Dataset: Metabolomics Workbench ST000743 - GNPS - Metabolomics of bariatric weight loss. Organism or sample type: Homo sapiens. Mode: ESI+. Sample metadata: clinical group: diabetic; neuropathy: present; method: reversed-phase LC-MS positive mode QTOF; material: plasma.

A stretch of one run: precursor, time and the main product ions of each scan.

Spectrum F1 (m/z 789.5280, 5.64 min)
ProductMz: 184.073, 730.542, 731.543
relative abundance: 11, 8, 100

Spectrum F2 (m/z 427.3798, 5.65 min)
ProductMz: 57.071, 93.071, 105.028, 121.104, 126.017, 139.112, 149.096, 165.092, 185.117, 203.131, 297.241, 315.247, 341.127, 410.407
relative abundance: 3, 3, 3, 10, 3, 21, 9, 7, 100, 3, 5, 24, 7, 35

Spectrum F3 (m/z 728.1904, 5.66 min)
ProductMz: 124.997, 184.073, 185.074, 219.175
relative abundance: 5, 100, 10, 21

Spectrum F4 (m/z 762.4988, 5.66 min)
ProductMz: 184.073, 335.258, 573.489, 579.501, 621.491, 703.482, 704.515, 704.538, 704.558, 704.611, 762.499
relative abundance: 36, 3, 7, 6, 100, 3, 9, 3, 10, 5, 53

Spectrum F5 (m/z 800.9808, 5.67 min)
ProductMz: 184.073, 219.175, 728.467, 784.528
relative abundance: 5, 100, 3, 22

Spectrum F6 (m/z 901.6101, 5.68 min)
ProductMz: 117.105, 118.043, 118.088, 146.990, 184.072, 719.474, 737.534, 737.586, 744.454, 744.481, 756.548, 756.576, 757.576, 758.569, 778.553, 779.550, 781.549, 783.577, 800.548, 802.545, 803.536, 803.567, 824.514, 841.478, 841.508, 841.550, 871.398, 884.532, 901.603
relative abundance: 1, 6, 2, 1, 2, 2, 2, 3, 2, 2, 2, 5, 1, 2, 1, 3, 3, 2, 3, 6, 15, 1, 1, 2, 4, 6, 1, 1, 100

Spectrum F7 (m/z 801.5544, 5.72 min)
ProductMz: 184.073, 219.175, 728.468, 784.527, 801.560
relative abundance: 3, 62, 2, 13, 100

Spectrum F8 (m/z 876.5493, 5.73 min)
ProductMz: 184.073, 486.408, 577.529, 599.507, 671.510, 693.489, 719.468, 735.433, 756.548, 758.555, 759.593, 778.538, 794.521, 816.455, 817.477, 818.502, 818.682, 876.553
relative abundance: 1, 1, 1, 1, 1, 10, 1, 1, 1, 1, 1, 9, 1, 1, 11, 1, 1, 100

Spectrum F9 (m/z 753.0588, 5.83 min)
ProductMz: 184.073, 524.312, 542.489, 543.489, 619.465, 666.481, 666.516, 703.580, 704.593, 725.559, 726.563, 726.605, 743.466, 753.056
relative abundance: 35, 5, 11, 2, 15, 17, 3, 87, 3, 100, 5, 2, 11, 26

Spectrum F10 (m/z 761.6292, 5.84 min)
ProductMz: 184.073, 703.577, 761.622
relative abundance: 21, 100, 23

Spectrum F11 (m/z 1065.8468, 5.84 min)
ProductMz: 184.073, 542.503, 666.485, 703.575, 704.580, 725.558, 1065.846
relative abundance: 12, 4, 7, 100, 2, 63, 52

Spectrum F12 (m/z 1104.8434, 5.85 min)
ProductMz: 184.074, 542.495, 666.482, 667.487, 703.577, 704.568, 704.595, 704.616, 725.561, 726.563, 727.547, 727.600, 743.482, 780.565, 781.559, 802.516, 802.539, 802.566, 803.513, 803.549, 1104.842
relative abundance: 13, 3, 12, 5, 81, 19, 9, 6, 78, 39, 8, 3, 3, 9, 6, 3, 8, 5, 2, 5, 100
